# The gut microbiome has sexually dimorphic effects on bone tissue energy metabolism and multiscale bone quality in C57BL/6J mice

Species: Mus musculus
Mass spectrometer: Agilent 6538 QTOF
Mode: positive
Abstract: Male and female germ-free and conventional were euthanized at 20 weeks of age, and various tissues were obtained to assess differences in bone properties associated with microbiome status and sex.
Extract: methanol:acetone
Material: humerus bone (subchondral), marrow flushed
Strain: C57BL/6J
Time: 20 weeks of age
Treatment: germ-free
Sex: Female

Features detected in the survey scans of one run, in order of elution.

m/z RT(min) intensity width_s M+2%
137.962 15.08 2.5e3 42 -
220.932 15.10 1.3e3 31 -
116.973 15.10 1.1e3 18 -
110.056 15.10 1.1e3 20 -
1243.951 15.12 1.2e3 41 -
134.093 15.12 1.1e3 45 -
172.089 15.12 8.4e2 14 -
256.902 15.12 7.4e2 8 -
217.097 15.14 3.4e3 19 -
215.083 15.14 9.1e2 11 -
162.123 15.17 1.3e3 16 -
204.884 15.17 9.3e2 10 -
166.128 15.17 7.8e2 5 -
162.912 15.19 1.3e3 16 -
111.940 15.19 1.2e3 10 -
102.937 15.19 1.2e3 27 -
305.239 15.19 7.7e2 15 -
305.148 15.23 1.5e3 72 -
231.900 15.23 1.5e3 22 -
143.995 15.23 1.5e3 18 -
142.945 15.23 1.2e3 7 -
1521.953 15.26 1.1e3 185 -
245.106 15.26 1.0e3 11 -
109.987 15.26 8.8e2 37 -
135.001 15.28 1.0e3 26 -
212.140 15.28 9.9e2 22 -
320.893 15.28 9.1e2 10 -
132.071 15.30 1.8e3 16 -
134.940 15.30 1.1e3 8 -
114.088 15.30 1.1e3 16 -
139.002 15.30 8.6e2 10 -
288.918 15.33 1.5e3 34 -
270.912 15.33 1.1e3 18 -
123.007 15.33 8.5e2 38 -
176.926 15.35 1.3e3 18 -
226.901 15.37 1.6e3 38 -
133.924 15.37 1.3e3 38 -
297.164 15.37 1.2e3 16 -
126.965 15.37 1.1e3 11 -
104.104 15.37 8.7e2 8 -
259.108 15.39 8.7e2 16 -
126.997 15.42 1.4e3 33 -
217.103 15.44 3.5e3 15 -
109.099 15.44 1.2e3 27 -
353.263 15.46 2.1e3 31 -
128.948 15.48 1.3e3 41 -
111.943 15.51 1.5e3 27 -
130.155 15.53 1.3e3 29 -
217.097 15.55 3.1e3 18 -
141.957 15.55 2.2e3 14 -
143.995 15.55 1.6e3 26 -
166.128 15.55 1.2e3 20 -
124.148 15.55 1.2e3 11 -
100.074 15.57 1.6e3 29 -
193.159 15.60 1.4e3 41 -
110.974 15.62 1.1e3 14 -
305.239 15.62 1.0e3 22 -
125.984 15.64 1.8e3 93 -
143.991 15.64 1.8e3 14 -
226.906 15.64 1.4e3 20 -
218.915 15.64 1.2e3 35 -
132.075 15.67 1.5e3 16 -
267.113 15.67 1.1e3 19 -
269.129 15.67 8.8e2 11 -
285.276 15.69 1.9e3 8 -
1259.930 15.69 1.4e3 143 -
126.961 15.69 1.3e3 19 -
212.140 15.69 1.2e3 23 -
1543.931 15.69 6.2e2 12 -
161.977 15.71 1.8e3 49 -
110.056 15.71 1.3e3 10 -
289.119 15.71 9.6e2 16 -
164.992 15.73 1.3e3 49 -
132.899 15.73 1.1e3 12 -
168.946 15.76 1.2e3 25 -
204.884 15.76 1.1e3 11 -
353.256 15.78 2.0e3 8 -
114.951 15.78 2.0e3 30 -
100.939 15.78 1.6e3 14 -
102.951 15.78 1.3e3 11 -
130.982 15.78 1.1e3 7 -
245.095 15.80 1.2e3 26 -
291.187 15.80 7.9e2 12 -
141.933 15.82 9.5e2 11 -
111.940 15.87 1.5e3 23 -
105.940 15.89 2.3e3 18 -
277.210 15.89 1.0e3 16 -
226.152 15.89 9.5e2 15 -
250.174 15.92 1.0e3 11 -
137.106 15.94 1.8e3 12 -
114.088 15.94 1.3e3 11 -
148.105 15.94 1.2e3 11 -
134.940 15.96 1.3e3 16 -
160.176 15.96 9.2e2 14 -
231.900 15.98 1.7e3 16 -
243.936 16.01 1.1e3 15 -
369.345 16.01 8.4e2 14 -
102.937 16.03 1.3e3 16 -
124.959 16.05 2.6e3 14 -
353.263 16.05 2.3e3 71 -
132.071 16.05 2.0e3 37 -
168.951 16.05 1.6e3 16 -
120.949 16.05 1.2e3 11 -
193.991 16.05 1.2e3 38 -
295.188 16.05 1.1e3 38 -
143.995 16.07 2.4e3 44 -
215.083 16.07 1.2e3 11 -
142.945 16.07 1.1e3 12 -
231.905 16.12 2.2e3 31 -
132.099 16.12 1.8e3 90 -
138.961 16.12 1.0e3 14 -
300.910 16.14 9.0e2 14 -
138.101 16.17 4.8e3 16 -
305.154 16.17 1.5e3 18 -
162.916 16.17 1.0e3 31 -
100.074 16.17 8.1e2 18 -
214.915 16.19 3.4e3 83 -
116.992 16.19 1.6e3 19 -
113.935 16.19 1.0e3 11 -
175.915 16.19 1.0e3 10 -
110.970 16.19 9.4e2 14 -
160.176 16.21 1.6e3 12 -
148.110 16.21 1.3e3 27 -
195.909 16.21 9.3e2 10 -
294.896 16.23 2.3e3 162 -
102.123 16.23 1.1e3 22 -
201.883 16.23 1.0e3 19 -
124.148 16.23 9.4e2 35 -
109.073 16.26 1.2e3 14 -
114.088 16.26 1.2e3 19 -
143.991 16.30 2.0e3 26 -
135.001 16.30 1.3e3 30 -
156.135 16.30 9.7e2 16 -
244.915 16.32 2.8e3 181 -
381.291 16.32 1.3e3 27 -
193.159 16.32 1.2e3 15 -
116.102 16.32 9.9e2 15 -
130.155 16.37 1.1e3 8 -
262.918 16.37 9.1e2 19 -
141.957 16.39 2.1e3 14 -
297.164 16.39 1.2e3 45 -
121.086 16.39 9.1e2 10 -
133.008 16.39 8.9e2 14 -
193.991 16.39 8.8e2 12 -
220.932 16.41 1.8e3 93 -
265.881 16.48 1.1e3 18 -
250.174 16.51 1.3e3 8 -
270.912 16.51 1.2e3 30 -
413.261 16.53 2.2e3 133 -
114.955 16.53 2.2e3 35 -
158.972 16.53 1.5e3 7 -
137.102 16.55 2.0e3 8 -
184.883 16.55 1.4e3 18 -
305.154 16.60 1.8e3 30 -
168.951 16.64 1.6e3 19 -
297.164 16.64 9.0e2 14 -
137.962 16.66 3.4e3 38 -
217.103 16.69 4.4e3 63 -
160.176 16.69 1.4e3 12 -
105.940 16.71 1.5e3 41 -
111.940 16.71 1.5e3 25 -
342.231 16.71 1.1e3 15 -
138.101 16.73 4.3e3 15 -
198.909 16.73 1.6e3 48 -
105.068 16.73 1.2e3 15 -
245.095 16.73 1.2e3 8 -
130.155 16.78 1.2e3 8 -
100.074 16.80 1.4e3 19 -
132.063 16.80 1.4e3 40 -
149.021 16.80 1.1e3 16 -
370.262 16.80 6.7e2 8 -
126.965 16.82 1.7e3 10 -
142.970 16.85 2.6e3 22 -
132.071 16.85 1.8e3 15 -
178.024 16.85 1.1e3 14 -
300.910 16.85 8.8e2 11 -
134.940 16.87 1.8e3 45 -
305.148 16.87 1.3e3 10 -
120.949 16.89 2.0e3 8 -
102.951 16.91 2.1e3 25 -
132.099 16.91 1.3e3 50 -
231.905 16.94 1.9e3 79 -
158.959 16.94 1.4e3 7 -
130.982 16.96 1.3e3 11 -
114.951 16.98 2.4e3 22 -
240.953 16.98 1.6e3 82 -
305.239 16.98 1.0e3 35 -
425.210 17.03 1.3e3 69 -
132.075 17.03 1.2e3 8 -
369.345 17.03 8.5e2 12 -
204.884 17.05 9.5e2 12 -
137.102 17.07 1.7e3 11 -
201.883 17.07 1.1e3 11 -
124.148 17.07 8.1e2 11 -
111.943 17.10 2.1e3 20 -
156.957 17.10 8.7e2 15 -
217.097 17.12 3.3e3 56 -
142.945 17.12 1.3e3 61 -
198.909 17.14 1.8e3 15 -
143.995 17.14 1.7e3 31 -
118.907 17.16 1.9e3 42 -
130.155 17.16 1.8e3 15 -
1221.976 17.16 1.6e3 86 -
126.965 17.16 1.6e3 23 -
126.997 17.16 1.5e3 26 -
105.940 17.16 1.5e3 11 -
226.906 17.16 1.4e3 20 -
276.886 17.19 1.5e3 52 -
134.988 17.19 1.2e3 12 -
198.905 17.19 1.2e3 15 -
124.012 17.23 2.3e3 50 -
102.053 17.23 1.6e3 15 -
305.154 17.23 1.5e3 15 -
125.984 17.25 2.1e3 46 -
226.901 17.25 1.8e3 117 -
134.887 17.25 1.1e3 19 -
123.135 17.25 1.0e3 31 -
137.958 17.28 3.2e3 19 -
142.970 17.30 2.1e3 15 -
111.940 17.30 1.4e3 10 -
114.914 17.30 1.3e3 40 -
134.997 17.30 1.2e3 22 -
218.915 17.30 1.2e3 38 -
168.933 17.32 3.4e3 183 -
142.974 17.32 2.9e3 37 -
158.959 17.32 1.9e3 18 -
113.939 17.32 1.2e3 19 -
100.939 17.35 2.5e3 11 -
135.001 17.35 1.4e3 8 -
138.961 17.35 1.2e3 8 -
148.110 17.35 1.1e3 12 -
214.136 17.37 1.7e3 38 -
130.982 17.37 1.6e3 30 -
215.119 17.37 1.1e3 34 -
120.964 17.41 4.3e3 52 -
109.099 17.41 1.4e3 11 -
250.174 17.41 1.0e3 20 -
160.176 17.41 1.0e3 15 -
205.905 17.41 9.9e2 14 -
132.071 17.44 1.6e3 27 -
110.974 17.44 1.6e3 12 -
1521.950 17.44 1.2e3 61 -
166.936 17.46 3.7e3 170 -
1221.975 17.46 1.7e3 44 -
130.978 17.46 1.4e3 8 -
193.923 17.46 1.3e3 34 -
110.056 17.46 1.0e3 12 -
305.239 17.48 1.1e3 42 -
441.294 17.50 1.0e3 14 -
146.077 17.53 1.4e3 11 -
132.099 17.53 1.4e3 33 -
342.231 17.53 8.8e2 5 -
150.123 17.55 1.6e3 56 -
132.075 17.55 1.5e3 11 -
270.912 17.55 1.5e3 53 -
245.095 17.62 1.3e3 35 -
126.997 17.64 1.7e3 41 -
126.965 17.64 1.5e3 11 -
239.234 17.64 1.0e3 11 -
99.998 17.66 2.1e3 286 -
198.909 17.66 1.5e3 22 -
106.047 17.69 2.1e3 395 -
149.042 17.69 1.5e3 27 -
127.020 17.69 9.8e2 14 -
305.154 17.71 1.5e3 37 -
132.936 17.71 1.1e3 16 -
240.953 17.73 1.8e3 16 -
369.345 17.73 1.1e3 16 -
194.932 17.75 9.5e3 368 -
135.001 17.75 1.4e3 33 -
110.056 17.75 1.3e3 16 -
168.946 17.78 2.2e3 18 -
224.904 17.80 1.1e3 16 -
193.928 17.80 1.1e3 19 -
106.062 17.82 1.5e3 245 -
193.991 17.82 1.1e3 8 -
138.097 17.85 3.3e3 45 -
158.946 17.85 2.0e3 20 -
133.004 17.85 1.3e3 15 -
217.103 17.87 4.0e3 19 -
244.915 17.87 3.7e3 67 -
214.910 17.87 2.4e3 15 -
425.210 17.89 1.4e3 29 -
150.123 17.89 1.4e3 12 -
220.932 17.91 1.8e3 31 -
231.900 17.91 1.7e3 11 -
130.155 17.91 1.6e3 7 -
102.053 17.91 1.5e3 33 -
126.961 17.96 1.9e3 19 -
142.954 17.96 1.2e3 18 -
110.956 17.98 2.4e3 15 -
231.905 18.00 1.5e3 20 -
100.074 18.00 1.0e3 8 -
342.231 18.00 1.0e3 11 -
172.861 18.00 1.0e3 12 -
140.956 18.03 9.1e3 282 -
240.953 18.03 2.5e3 18 -
161.977 18.03 2.0e3 79 -
204.884 18.03 1.4e3 12 -
231.249 18.03 1.3e3 29 -
102.127 18.03 1.2e3 10 -
441.287 18.03 9.3e2 8 -
120.964 18.05 6.8e3 27 -
138.101 18.07 3.2e3 19 -
1559.907 18.09 1.3e3 168 -
150.929 18.09 1.2e3 31 -
204.889 18.09 1.2e3 7 -
152.901 18.12 1.5e3 25 -
133.004 18.12 1.2e3 14 -
105.068 18.14 1.7e3 20 -
107.006 18.16 2.7e3 150 -
158.959 18.16 2.1e3 38 -
120.078 18.16 2.1e3 8 -
134.891 18.16 1.4e3 46 -
243.936 18.16 1.4e3 29 -
193.928 18.16 1.3e3 16 -
270.912 18.19 1.7e3 33 -
148.991 18.19 1.4e3 14 -
137.102 18.19 1.4e3 22 -
176.986 18.19 1.1e3 18 -
121.968 18.21 1.5e3 23 -
305.148 18.21 1.4e3 23 -
218.915 18.21 1.1e3 7 -
342.231 18.21 1.0e3 5 -
102.053 18.23 1.7e3 27 -
114.914 18.23 1.6e3 27 -
172.856 18.23 1.5e3 14 -
193.972 18.23 1.3e3 11 -
116.958 18.25 1.5e3 5 -
130.982 18.28 2.5e3 41 -
134.988 18.28 1.4e3 56 -
102.123 18.28 1.2e3 12 -
141.953 18.30 6.8e3 60 -
224.909 18.30 1.2e3 8 -
295.188 18.30 1.0e3 12 -
201.883 18.32 1.6e3 59 -
138.961 18.32 1.4e3 22 -
120.903 18.32 1.3e3 12 -
226.901 18.34 1.7e3 35 -
172.861 18.34 1.7e3 11 -
149.905 18.34 1.0e3 8 -
100.939 18.37 5.1e3 18 -
110.970 18.37 1.7e3 19 -
226.906 18.37 1.6e3 18 -
138.101 18.39 2.0e3 12 -
102.951 18.39 2.0e3 56 -
132.063 18.39 1.8e3 94 -
120.078 18.39 1.1e3 5 -
116.947 18.39 1.1e3 11 -
141.957 18.41 6.8e3 10 -
217.103 18.41 3.7e3 33 -
220.927 18.41 1.5e3 8 -
112.046 18.41 1.5e3 12 -
134.988 18.44 1.3e3 19 -
181.981 18.46 6.1e3 223 -
266.954 18.46 1.2e3 14 -
110.005 18.48 3.7e3 89 -
133.004 18.48 1.6e3 23 -
150.929 18.48 1.5e3 16 -
192.937 18.50 4.4e3 227 -
125.984 18.50 2.1e3 48 -
301.134 18.50 1.9e3 199 -
193.923 18.50 1.6e3 29 -
132.071 18.50 1.4e3 7 -
248.893 18.50 1.2e3 16 -
245.095 18.50 9.8e2 12 -
130.978 18.53 1.5e3 10 -
204.889 18.53 1.3e3 15 -
132.099 18.55 1.7e3 34 -
198.909 18.57 1.9e3 61 -
110.056 18.57 1.7e3 87 -
295.188 18.57 1.2e3 10 -
120.964 18.59 7.6e3 38 -
143.995 18.59 1.6e3 98 -
305.154 18.59 1.6e3 19 -
191.933 18.59 1.5e3 15 -
130.962 18.59 1.3e3 10 -
142.970 18.62 2.4e3 19 -
114.914 18.62 1.3e3 12 -
175.915 18.64 2.0e3 83 -
132.063 18.64 1.7e3 7 -
149.905 18.64 1.4e3 8 -
118.991 18.64 1.1e3 8 -
210.901 18.64 9.8e2 11 -
134.891 18.66 2.1e3 30 -
231.905 18.66 1.3e3 27 -
122.946 18.69 6.2e3 237 -
381.291 18.69 1.5e3 142 -
305.148 18.69 1.5e3 11 -
138.961 18.69 1.4e3 18 -
121.968 18.69 1.3e3 8 -
107.947 18.71 8.0e3 184 -
126.124 18.71 2.1e3 97 -
176.986 18.71 1.9e3 10 -
152.901 18.71 1.8e3 18 -
110.974 18.71 1.6e3 20 -
147.028 18.73 3.4e3 172 -
226.948 18.73 2.3e3 263 -
161.977 18.73 2.2e3 45 -
120.078 18.73 1.6e3 27 -
